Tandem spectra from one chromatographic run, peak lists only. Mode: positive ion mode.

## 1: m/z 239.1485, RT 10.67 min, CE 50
70.0652 37%
88.0757 61%
89.0599 100%
105.1336 28%
112.1002 30%
131.1178 59%

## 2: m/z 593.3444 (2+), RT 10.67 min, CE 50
173.9242 94%
934.5103 100%

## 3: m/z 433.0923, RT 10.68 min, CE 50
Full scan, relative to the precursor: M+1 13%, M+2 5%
64.9862 81%
93.1396 89%
94.8998 79%
97.5451 85%
100.1074 100%
108.3048 90%
134.7058 84%
197.4116 97%

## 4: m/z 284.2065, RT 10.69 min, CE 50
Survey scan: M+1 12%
65.9333 92%
123.1604 100%
135.0781 99%
136.8935 100%

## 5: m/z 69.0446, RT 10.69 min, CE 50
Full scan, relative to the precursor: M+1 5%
40.6338 12%
40.9118 12%
50.9449 13%
51.1690 12%
54.4061 12%
58.3905 14%
61.2854 13%
64.7734 13%
69.0447 100%

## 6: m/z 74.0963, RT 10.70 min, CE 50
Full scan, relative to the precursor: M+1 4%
46.0651 11%
74.0964 100%

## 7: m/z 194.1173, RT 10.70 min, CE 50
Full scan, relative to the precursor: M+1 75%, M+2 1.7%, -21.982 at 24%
58.0651 27%
107.0493 29%
135.0439 100%
194.1173 57%

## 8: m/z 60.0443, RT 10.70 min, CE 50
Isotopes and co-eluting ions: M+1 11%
42.0339 2%
43.0178 34%
60.0444 100%

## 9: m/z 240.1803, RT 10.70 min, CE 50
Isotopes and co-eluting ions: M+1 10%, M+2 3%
104.2672 82%
199.2348 95%
212.3166 100%

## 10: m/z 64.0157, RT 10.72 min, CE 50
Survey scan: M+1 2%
40.3032 80%
40.5561 83%
40.7932 74%
41.9192 82%
42.6033 71%
43.9311 77%
46.7260 76%
46.9593 74%
47.1697 71%
48.9960 83%
49.2579 100%
50.0260 66%
50.1736 72%
51.2966 72%
54.5185 74%
54.8638 81%
55.4313 77%
55.6126 75%
59.7725 66%
60.3771 73%
61.7354 67%

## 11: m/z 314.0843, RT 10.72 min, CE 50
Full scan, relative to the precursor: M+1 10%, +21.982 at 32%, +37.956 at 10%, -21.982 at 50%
59.2519 82%
71.6408 75%
93.6082 73%
95.0022 93%
99.0939 100%
244.1196 78%
300.6100 83%

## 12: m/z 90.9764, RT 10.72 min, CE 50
41.8024 100%
46.8682 93%
63.4917 95%
67.9621 95%

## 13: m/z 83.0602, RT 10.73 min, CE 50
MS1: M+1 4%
42.0338 100%
83.0603 27%

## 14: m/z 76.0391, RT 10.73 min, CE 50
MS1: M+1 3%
63.1145 63%
76.0393 100%

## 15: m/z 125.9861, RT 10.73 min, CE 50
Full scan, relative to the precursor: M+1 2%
40.2623 45%
58.2077 37%
71.0147 34%
72.1716 32%
108.0446 100%

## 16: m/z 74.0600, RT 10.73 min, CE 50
46.0651 100%
74.0600 5%

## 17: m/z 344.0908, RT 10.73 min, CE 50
69.9650 88%
89.0588 88%
89.1327 95%
167.2887 100%

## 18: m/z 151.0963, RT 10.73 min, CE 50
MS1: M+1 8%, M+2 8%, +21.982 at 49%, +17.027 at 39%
45.0335 100%
62.5503 42%
105.4499 49%
149.0680 44%

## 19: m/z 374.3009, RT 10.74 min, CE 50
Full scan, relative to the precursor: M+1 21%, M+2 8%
66.1020 72%
180.2685 72%
237.2664 75%
351.8752 100%

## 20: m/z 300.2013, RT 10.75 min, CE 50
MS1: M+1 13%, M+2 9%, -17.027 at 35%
50.3020 92%
66.3056 74%
87.9709 100%
89.0166 84%
94.3990 81%
102.2370 80%
146.9562 80%
214.3753 89%

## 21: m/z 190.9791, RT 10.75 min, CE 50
45.1520 86%
47.0578 77%
87.8466 100%
97.7411 94%
127.6884 87%

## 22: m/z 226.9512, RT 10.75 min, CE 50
51.4327 92%
59.7749 91%
73.7115 100%
115.8065 76%

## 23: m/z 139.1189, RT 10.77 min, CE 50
70.0651 33%
92.1104 100%
98.0968 72%
111.0914 60%
121.0397 38%

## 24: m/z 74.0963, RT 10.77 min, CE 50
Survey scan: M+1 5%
46.0651 10%
74.0964 100%

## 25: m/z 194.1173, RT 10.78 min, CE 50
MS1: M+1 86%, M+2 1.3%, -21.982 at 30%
58.0651 24%
107.0494 30%
135.0441 100%
194.1179 56%

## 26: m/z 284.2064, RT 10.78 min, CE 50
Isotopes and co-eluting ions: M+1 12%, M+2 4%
68.4611 89%
72.1260 85%
72.4586 85%
81.0610 95%
96.5094 96%
154.3610 100%
187.9357 96%
227.4255 93%
263.4749 93%

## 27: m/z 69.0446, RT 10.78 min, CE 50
53.1209 15%
69.0447 100%

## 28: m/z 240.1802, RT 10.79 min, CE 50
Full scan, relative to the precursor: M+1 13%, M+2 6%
52.7474 88%
62.6985 85%
67.6558 100%
78.1830 87%
83.1561 89%
89.0667 92%
170.6474 92%
220.9932 97%

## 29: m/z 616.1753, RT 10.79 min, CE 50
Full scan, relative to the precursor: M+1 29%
113.8454 16%
408.8306 16%
452.3827 16%
497.1405 49%
498.1506 70%
557.1588 75%
616.1781 100%

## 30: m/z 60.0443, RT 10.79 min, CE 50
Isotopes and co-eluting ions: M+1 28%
42.0337 2%
43.0178 37%
60.0443 100%

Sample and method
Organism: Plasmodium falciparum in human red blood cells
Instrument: Thermo Orbitrap Exploris 240
Health: infected
Material: red blood cells
Strain: PfD7-GFP
Dose: 41 µM
Time: 8 h
Run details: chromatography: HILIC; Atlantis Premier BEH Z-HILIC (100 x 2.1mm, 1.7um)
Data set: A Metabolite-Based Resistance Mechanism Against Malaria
